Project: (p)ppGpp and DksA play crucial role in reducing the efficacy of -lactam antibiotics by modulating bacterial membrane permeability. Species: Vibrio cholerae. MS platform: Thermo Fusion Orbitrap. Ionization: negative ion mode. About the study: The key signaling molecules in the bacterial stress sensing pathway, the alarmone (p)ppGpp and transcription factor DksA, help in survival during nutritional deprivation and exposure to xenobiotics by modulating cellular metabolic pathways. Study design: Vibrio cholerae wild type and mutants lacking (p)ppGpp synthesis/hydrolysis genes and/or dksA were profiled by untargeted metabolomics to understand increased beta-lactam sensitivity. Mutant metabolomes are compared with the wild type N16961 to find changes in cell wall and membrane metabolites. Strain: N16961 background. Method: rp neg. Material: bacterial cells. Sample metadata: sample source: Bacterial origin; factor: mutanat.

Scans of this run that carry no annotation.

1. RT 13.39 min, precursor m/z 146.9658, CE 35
{"data": [[61.9881, 1.000]]}

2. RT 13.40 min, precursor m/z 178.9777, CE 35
{"data": [[67.9663, 0.044], [90.9978, 0.868], [134.9876, 1.000], [178.9776, 0.101]]}

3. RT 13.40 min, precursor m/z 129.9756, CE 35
{"data": [[61.9881, 1.000]]}

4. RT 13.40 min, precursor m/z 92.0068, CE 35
{"data": [[52.5264, 0.967], [68.5674, 1.000], [72.7087, 0.841]]}

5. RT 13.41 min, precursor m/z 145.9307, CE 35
{"data": [[61.9880, 1.000], [64.8839, 0.227], [65.0865, 0.266], [67.0314, 0.216], [67.0673, 0.252], [90.9926, 0.241]]}

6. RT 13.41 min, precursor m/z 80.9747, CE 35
{"data": [[53.4780, 1.000], [62.8147, 0.734]]}

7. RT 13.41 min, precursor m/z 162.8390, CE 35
{"data": [[53.9202, 0.437], [61.9880, 1.000], [85.9839, 0.514], [123.9275, 0.464], [132.1713, 0.419], [140.0080, 0.512], [162.8385, 0.813]]}

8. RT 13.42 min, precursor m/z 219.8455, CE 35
{"data": [[60.9507, 0.592], [149.9972, 0.794], [150.0036, 1.000], [150.9820, 0.973], [212.8728, 0.746]]}

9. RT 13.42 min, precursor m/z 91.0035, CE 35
{"data": [[52.6547, 0.785], [53.1826, 0.885], [59.2541, 0.733], [59.7459, 0.933], [61.3923, 0.908], [65.2249, 1.000], [72.9505, 0.802], [78.3684, 0.830], [82.4964, 0.933], [87.2902, 0.892]]}

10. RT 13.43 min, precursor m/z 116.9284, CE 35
{"data": [[50.0624, 0.058], [73.0290, 0.201], [94.0314, 0.051], [99.9255, 1.000], [116.9282, 0.705]]}

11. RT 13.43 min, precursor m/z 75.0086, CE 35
{"data": [[50.5420, 0.175], [59.2493, 0.176], [62.2468, 0.162], [66.0048, 0.201], [75.0084, 1.000]]}

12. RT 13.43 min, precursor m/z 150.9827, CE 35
{"data": [[50.4963, 0.308], [63.0027, 1.000], [63.1759, 0.292], [79.6637, 0.299], [91.4438, 0.281], [104.2175, 0.310], [106.9927, 0.348], [121.3672, 0.339], [137.0580, 0.291]]}
